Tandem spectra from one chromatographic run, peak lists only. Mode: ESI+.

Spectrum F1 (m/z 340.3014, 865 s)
81.0999 / 27.34
96.0823 / 37.08
107.0146 / 22.23
109.1477 / 56.59
111.1113 / 52.39
121.1158 / 67.63
122.1650 / 22.52
124.1474 / 29.39
136.1472 / 45.04
143.1519 / 39.70
148.9861 / 100.00
156.1687 / 30.96
181.2205 / 38.77
182.1907 / 21.33
196.1949 / 30.03
199.1243 / 19.26
242.2014 / 36.30
282.2852 / 21.51

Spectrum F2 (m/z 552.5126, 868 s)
240.2479 / 27.69
268.2798 / 28.74
271.2891 / 8.75
282.6865 / 5.67
283.2958 / 68.95
299.3171 / 13.55
311.3004 / 100.00

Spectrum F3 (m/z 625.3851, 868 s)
314.3077 / 4.97
324.3723 / 3.16
339.2721 / 4.46
340.3871 / 6.90
341.3824 / 37.16
369.2125 / 4.77
464.3458 / 100.00
543.2369 / 3.99
549.3663 / 3.69
557.1979 / 4.24
564.7457 / 10.16
566.3454 / 3.30
567.5770 / 5.51
607.2325 / 5.66

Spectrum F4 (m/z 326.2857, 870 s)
325.2736 / 7.66
325.3583 / 1.19
326.1029 / 1.23
326.1930 / 3.94
326.2559 / 1.11
326.2861 / 100.00
326.3445 / 14.88
326.3816 / 10.74

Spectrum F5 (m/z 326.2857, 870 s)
81.0352 / 12.35
87.0410 / 7.37
105.0757 / 11.90
149.1087 / 9.59
183.1237 / 91.70
184.0978 / 21.69
195.1674 / 4.35
206.2544 / 11.05
214.2556 / 14.04
215.1310 / 5.43
223.1033 / 7.06
227.0045 / 3.09
231.2593 / 5.24
239.1683 / 31.62
240.8966 / 5.96
242.1939 / 11.31
251.0667 / 11.57
254.2804 / 5.56
262.1954 / 21.39
266.3006 / 17.40
267.3236 / 75.49
280.1025 / 4.36
281.3468 / 23.74
308.2265 / 78.91
309.3774 / 100.00
317.3643 / 13.73
318.9655 / 24.08
320.1097 / 15.42

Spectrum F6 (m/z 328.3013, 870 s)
75.1057 / 35.57
89.0167 / 7.92
99.0365 / 7.04
100.0895 / 4.57
117.0848 / 100.00
173.1261 / 4.90
174.9418 / 9.53
191.1208 / 6.04
208.1332 / 3.94
223.2004 / 3.85
240.2562 / 3.96
251.0697 / 27.71
252.0339 / 12.31
253.0265 / 3.97
254.1783 / 3.92
286.2860 / 96.83
292.3311 / 3.92
292.9871 / 14.21
296.3372 / 23.36
300.2723 / 8.91
309.3686 / 11.07
310.3073 / 54.93
311.3385 / 25.15
313.1991 / 5.94
314.2572 / 6.96
320.1154 / 7.88

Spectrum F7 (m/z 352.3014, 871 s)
146.8231 / 0.52
209.1333 / 0.54
352.2968 / 100.00

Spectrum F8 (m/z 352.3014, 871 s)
142.1288 / 11.73
142.8947 / 7.37
145.1261 / 15.71
168.1387 / 26.98
171.1436 / 40.53
172.1790 / 7.72
173.0298 / 24.74
194.2016 / 28.81
201.0016 / 5.28
202.1453 / 16.50
206.1166 / 13.68
212.1857 / 3.12
218.2656 / 83.89
240.2560 / 7.88
242.8703 / 7.96
252.1156 / 3.68
254.3010 / 29.32
266.8536 / 21.53
270.0127 / 40.04
271.2036 / 16.33
282.2652 / 15.66
290.2448 / 41.77
291.3633 / 63.77
293.2748 / 63.28
294.1573 / 10.87
295.2863 / 3.91
296.2096 / 17.88
305.0066 / 9.34
307.9367 / 11.88
316.2048 / 30.40
317.3113 / 11.77
322.3442 / 16.10
334.0417 / 100.00
334.7527 / 52.83
335.3980 / 32.91
346.2724 / 23.14

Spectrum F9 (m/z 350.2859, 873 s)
133.1054 / 1.43
171.1208 / 9.38
261.8105 / 0.66
350.2851 / 100.00

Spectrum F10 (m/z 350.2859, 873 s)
103.9446 / 4.24
143.1120 / 4.60
171.1456 / 100.00
211.2121 / 3.07
218.1793 / 73.73
234.1692 / 4.35
308.2772 / 8.73
332.4035 / 15.76
333.3542 / 3.29

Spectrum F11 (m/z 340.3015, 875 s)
205.0012 / 0.56
340.3013 / 100.00

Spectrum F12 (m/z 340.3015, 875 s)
82.0243 / 12.18
89.0667 / 18.15
109.1454 / 63.23
128.1305 / 9.01
135.1415 / 44.97
143.0836 / 11.58
149.1835 / 17.44
154.1946 / 15.89
164.0928 / 67.09
165.1981 / 14.48
177.2274 / 14.54
191.1605 / 15.19
196.2106 / 8.98
199.2513 / 13.60
205.1560 / 18.04
240.9549 / 25.22
265.2522 / 46.70
266.2939 / 88.28
280.8138 / 11.29
298.3396 / 17.64
304.3425 / 100.00
305.3814 / 44.21

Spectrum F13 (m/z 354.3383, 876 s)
116.0282 / 0.53
152.9744 / 0.63
178.2001 / 0.54
286.1182 / 0.52
312.3280 / 2.37
321.2483 / 0.51
336.3299 / 1.50
344.3134 / 0.51
345.2818 / 0.60
354.3435 / 100.00

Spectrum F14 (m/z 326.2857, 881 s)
325.2730 / 7.82
325.3617 / 1.13
326.0977 / 1.69
326.1924 / 4.54
326.2525 / 1.24
326.2854 / 100.00
326.3446 / 6.96
326.3759 / 11.80

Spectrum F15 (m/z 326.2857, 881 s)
79.0288 / 12.88
96.0799 / 9.05
114.1082 / 7.35
119.9947 / 10.98
122.1484 / 20.86
135.0757 / 5.77
137.1460 / 8.70
142.0834 / 17.40
152.1431 / 18.96
153.0318 / 33.96
156.1001 / 16.78
164.1587 / 29.79
168.1004 / 9.86
183.0652 / 92.09
234.2922 / 22.64
251.1819 / 43.90
252.2096 / 12.19
253.2894 / 20.47
258.1091 / 19.21
266.2075 / 100.00
267.3070 / 96.88
268.2980 / 12.71
273.2794 / 13.43
291.2271 / 26.34
309.3251 / 67.19

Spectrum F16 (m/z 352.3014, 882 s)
171.1206 / 0.51
352.2979 / 100.00

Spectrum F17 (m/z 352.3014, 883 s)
95.0005 / 9.86
101.0479 / 17.68
112.0258 / 19.78
116.0107 / 28.27
121.1611 / 12.23
141.1549 / 18.62
142.1464 / 14.29
144.0186 / 42.48
145.1131 / 31.88
146.1593 / 32.57
171.1254 / 73.05
173.2104 / 33.50
174.1965 / 14.18
197.2222 / 27.61
200.1215 / 30.08
210.0854 / 5.82
218.2529 / 18.97
219.2803 / 13.67
220.1598 / 43.38
239.2870 / 38.09
240.2661 / 38.06
242.2658 / 22.41
250.2951 / 12.84
253.2526 / 30.47
265.2873 / 13.78
269.0172 / 40.70
270.3088 / 79.35
271.1092 / 15.49
291.3075 / 100.00
296.2618 / 13.12
307.7872 / 13.83
317.3572 / 10.93
325.3356 / 7.23
333.7242 / 29.64
335.3105 / 99.95
336.2636 / 14.94

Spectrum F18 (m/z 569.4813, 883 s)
134.1150 / 10.80
187.1721 / 10.46
240.2229 / 21.85
246.1009 / 13.72
267.1951 / 20.84
271.3373 / 37.23
298.3255 / 9.49
309.2928 / 13.42
310.2561 / 20.95
311.1075 / 10.16
329.2144 / 10.52
356.4370 / 10.21
388.3369 / 12.05
402.3499 / 54.39
407.2873 / 10.95
435.1261 / 17.61
451.0884 / 9.47
453.2334 / 12.19
463.2432 / 11.68
484.3329 / 32.50
485.2505 / 13.13
487.2973 / 61.04
488.3347 / 17.76
495.2224 / 14.92
497.3818 / 11.22
509.2239 / 22.25
510.8611 / 11.79
511.5333 / 100.00
526.3290 / 17.50
533.3411 / 11.46
534.3782 / 13.90
547.4044 / 17.86
551.5131 / 43.21
552.6257 / 24.88
553.2560 / 17.97
560.3367 / 20.95

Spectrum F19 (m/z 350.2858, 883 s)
143.0894 / 0.94
171.1206 / 9.56
218.1593 / 1.51
225.0033 / 0.54
293.7876 / 0.50
350.2849 / 100.00

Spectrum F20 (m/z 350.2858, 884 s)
106.1393 / 6.37
136.1734 / 4.45
143.0860 / 8.64
144.1578 / 13.51
171.0991 / 100.00
196.2487 / 4.38
200.2323 / 3.38
218.1636 / 84.18
224.2765 / 3.39
234.1750 / 3.20
238.2279 / 11.01
248.1020 / 3.40
251.0608 / 13.53
266.3234 / 3.92
280.1725 / 3.19
290.9133 / 4.11
306.0303 / 4.68
308.2038 / 3.56
323.2532 / 5.61
332.2787 / 24.02
333.3793 / 12.99

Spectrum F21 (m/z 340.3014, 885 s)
339.2894 / 18.46
339.3454 / 9.25
340.2081 / 4.09
340.2395 / 0.78
340.3011 / 100.00
340.3575 / 40.89

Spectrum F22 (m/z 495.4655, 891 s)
155.1804 / 4.06
157.0809 / 6.83
206.0491 / 4.77
213.1770 / 4.33
269.2727 / 8.54
293.2884 / 6.59
297.2591 / 12.48
307.3271 / 4.85
321.3285 / 11.44
327.2754 / 20.98
328.4044 / 23.35
345.1129 / 11.68
354.7089 / 4.59
361.2205 / 6.12
369.4218 / 5.23
375.4530 / 11.09
377.3312 / 6.62
380.2151 / 9.00
391.0377 / 4.55
406.4241 / 7.85
410.3385 / 13.42
413.1155 / 24.85
419.6651 / 4.49
429.3646 / 15.82
435.3319 / 32.74
437.3614 / 22.30
439.3763 / 75.83
440.2688 / 13.53
448.6858 / 4.33
452.3509 / 5.63
453.5525 / 6.70
462.5103 / 9.98
466.4742 / 12.30
476.7026 / 22.05
477.4630 / 100.00
478.3268 / 9.42

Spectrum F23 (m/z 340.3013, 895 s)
312.3265 / 0.58
340.3012 / 100.00

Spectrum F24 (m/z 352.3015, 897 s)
171.1221 / 0.69
352.2993 / 100.00

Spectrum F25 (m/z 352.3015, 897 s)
88.0537 / 6.57
121.0978 / 6.12
141.0470 / 8.25
159.0988 / 5.76
166.1338 / 4.40
171.1539 / 63.87
179.1938 / 27.39
214.1659 / 16.04
219.2329 / 5.81
226.2730 / 8.52
235.2917 / 12.31
242.2842 / 5.40
252.2838 / 5.60
255.1681 / 8.00
265.1676 / 7.31
266.2203 / 5.30
291.2610 / 51.37
296.2324 / 6.19
309.0271 / 4.32
310.3090 / 3.20
314.8586 / 34.52
316.2809 / 9.08
316.9099 / 4.55
321.0333 / 3.12
323.3781 / 23.78
335.3371 / 100.00

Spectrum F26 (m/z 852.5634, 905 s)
141.1542 / 3.92
146.8616 / 3.81
146.8720 / 4.91
178.9539 / 4.14
184.0743 / 100.00
187.0887 / 4.43
202.1906 / 4.21
225.0610 / 3.78
253.0544 / 4.21
286.9915 / 62.21
357.2577 / 4.24
419.8082 / 3.99
574.1964 / 4.14
581.3102 / 4.54
595.9345 / 4.54
605.0816 / 6.05
671.3540 / 4.73
761.8163 / 4.50
765.4546 / 12.35
820.4351 / 4.66

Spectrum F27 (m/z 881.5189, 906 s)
282.9781 / 24.33
286.9760 / 10.55
599.5654 / 9.05
621.5115 / 100.00
639.5316 / 3.76

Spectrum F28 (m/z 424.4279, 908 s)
96.9178 / 17.59
102.1205 / 16.89
105.0704 / 100.00
135.0622 / 18.54
167.8578 / 20.91
209.2175 / 18.91
277.1626 / 47.44
278.1662 / 66.84
287.1991 / 22.71
291.7209 / 19.27
373.2073 / 19.43

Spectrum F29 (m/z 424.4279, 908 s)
103.0711 / 4.65
140.0311 / 3.12
220.2552 / 7.24
225.1489 / 52.69
227.2897 / 5.84
234.2626 / 4.20
277.2769 / 68.95
278.2095 / 100.00
279.1778 / 3.20
301.2922 / 99.07
305.2571 / 3.54
337.3668 / 6.02
339.3043 / 9.39
358.3619 / 3.45
366.3266 / 9.08
388.3419 / 6.06
405.3752 / 5.64
406.3896 / 65.09
407.4369 / 46.66
415.3836 / 19.37

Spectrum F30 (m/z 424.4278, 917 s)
105.0703 / 100.00
121.0141 / 13.29
181.1985 / 13.64
227.0726 / 13.87
284.7772 / 13.82
387.9696 / 15.03
403.0704 / 15.87
406.3401 / 23.28

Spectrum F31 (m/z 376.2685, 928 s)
133.0973 / 5.57
137.1414 / 5.54
148.0820 / 17.54
149.1107 / 5.10
172.1136 / 4.61
230.2048 / 5.19
250.0519 / 14.14
272.7279 / 3.91
279.2618 / 4.27
290.7775 / 6.50
294.3079 / 100.00
295.2114 / 4.67
315.6870 / 4.26
316.3360 / 4.34
327.3661 / 8.35
339.2532 / 4.91
341.3872 / 3.88
357.4284 / 17.31
359.3931 / 8.01
360.2090 / 3.87
362.4122 / 4.84

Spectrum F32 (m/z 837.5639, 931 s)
356.1121 / 3.83
484.5602 / 3.25
532.3708 / 3.22
539.4459 / 3.54
555.1836 / 4.24
556.3171 / 3.95
651.6544 / 14.61
652.6200 / 100.00
665.5708 / 3.61
751.9211 / 10.11
755.3597 / 7.14
762.3909 / 5.10
771.3553 / 4.28
776.1277 / 4.16
777.4875 / 10.44
778.7166 / 16.47
779.6949 / 6.90
794.5118 / 3.91
804.8673 / 3.13
806.8076 / 3.77
819.0321 / 7.17
819.6624 / 8.34
820.5721 / 3.63

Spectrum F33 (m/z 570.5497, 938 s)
121.1056 / 6.27
123.0645 / 3.45
135.0480 / 9.05
137.0077 / 3.76
149.1177 / 5.90
158.1891 / 4.94
163.1329 / 3.70
207.2342 / 5.29
225.1618 / 49.49
254.2947 / 20.50
272.2835 / 100.00
328.3104 / 12.18
496.5788 / 7.19
553.3856 / 7.01

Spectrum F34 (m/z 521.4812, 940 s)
280.2715 / 5.41
283.3095 / 3.22
342.1878 / 3.59
376.3691 / 4.23
400.4033 / 3.23
460.4880 / 5.20
462.4659 / 4.94
463.5290 / 9.75
490.3958 / 4.23
502.5714 / 100.00
503.5410 / 46.63
504.4893 / 11.27

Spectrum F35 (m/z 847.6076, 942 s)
261.0606 / 22.40
283.0818 / 53.81
325.3596 / 35.24
389.4374 / 27.72
408.4120 / 30.91
459.3242 / 68.07
505.2974 / 33.43
506.3606 / 47.95
509.2095 / 100.00
509.8201 / 24.40
516.2353 / 22.59
517.3328 / 49.01
537.2927 / 31.85
547.7367 / 31.33
566.3753 / 60.30
571.6076 / 28.37
575.5592 / 53.20
578.3294 / 36.23
583.3778 / 20.36
586.7375 / 19.61
604.6733 / 44.03
662.7753 / 93.65
717.6159 / 36.20
748.8719 / 29.46
760.4736 / 36.80
765.5652 / 35.73
766.3475 / 26.77
772.0262 / 25.73
773.6468 / 50.93
778.5323 / 20.82
786.7551 / 24.04
787.7216 / 57.34
788.6569 / 79.13
789.9175 / 24.70
811.8748 / 27.33
829.5468 / 91.62

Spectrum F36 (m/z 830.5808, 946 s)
184.0518 / 10.55
265.9890 / 4.77
283.0091 / 10.99
317.2553 / 3.25
419.8242 / 4.90
463.2794 / 3.73
524.6384 / 3.02
570.6321 / 20.23
571.6490 / 10.31
576.3339 / 4.59
590.1998 / 5.05
624.2034 / 4.05
645.5706 / 10.09
667.5765 / 3.19
674.8024 / 4.44
697.4994 / 5.45
740.8981 / 3.01
743.4867 / 100.00
744.3707 / 16.24
745.5137 / 8.62
748.5664 / 5.48
749.2748 / 4.74
756.5514 / 7.35
770.8012 / 4.04
771.8026 / 13.76
772.5580 / 6.60
793.8525 / 4.28
798.7058 / 3.90
808.8851 / 3.16
812.3286 / 38.94
813.3306 / 10.42
814.4220 / 3.02

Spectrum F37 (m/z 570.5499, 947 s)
121.0746 / 5.98
123.1064 / 5.28
135.1240 / 9.83
137.0984 / 6.08
149.0844 / 6.27
151.1657 / 4.50
153.0465 / 3.94
158.1491 / 3.81
172.1927 / 3.17
207.1878 / 4.77
225.1614 / 45.21
254.2812 / 25.27
272.2459 / 100.00
328.2744 / 16.21
496.4685 / 13.53
514.5271 / 3.74

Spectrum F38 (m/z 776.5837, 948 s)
184.0140 / 46.24
504.3896 / 55.57
521.4835 / 4.62
522.4003 / 100.00
593.5655 / 4.00
717.4958 / 20.59
758.6005 / 8.84

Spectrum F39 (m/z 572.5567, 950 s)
121.1517 / 5.38
123.1309 / 9.01
135.1538 / 11.20
136.1694 / 6.81
137.0612 / 8.83
151.1438 / 4.48
152.1494 / 4.29
153.1479 / 3.12
163.1261 / 4.30
164.1658 / 3.29
225.1708 / 42.72
226.2501 / 40.58
272.3212 / 74.61
273.3372 / 100.00
274.3307 / 22.51
328.3866 / 8.61
498.6589 / 10.78
515.7278 / 3.95

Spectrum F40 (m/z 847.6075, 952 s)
222.0366 / 44.63
253.0847 / 18.30
283.0276 / 62.60
284.1050 / 27.25
285.1888 / 48.56
375.3171 / 11.49
441.2268 / 21.11
444.2496 / 14.07
461.2396 / 31.74
462.3019 / 41.82
491.0681 / 16.44
509.2949 / 19.78
510.3394 / 9.79
513.6703 / 12.84
515.4352 / 9.92
541.4982 / 11.91
547.3924 / 10.45
564.1060 / 31.18
564.8231 / 11.72
565.7705 / 21.01
585.5284 / 23.22
587.5507 / 57.76
680.3129 / 13.49
706.5307 / 13.49
718.6301 / 13.96
727.5237 / 10.55
731.9373 / 13.05
735.5979 / 27.59
741.7520 / 46.34
746.5481 / 29.05
768.5367 / 19.80
775.5601 / 37.74
787.3729 / 21.09
788.5728 / 76.90
789.5775 / 100.00
828.9409 / 11.49

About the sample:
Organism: Homo sapiens
Acquired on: LTQ Orbitrap Velos
Time: 48 h
Material: cells
Strain: HEK293T
Dataset: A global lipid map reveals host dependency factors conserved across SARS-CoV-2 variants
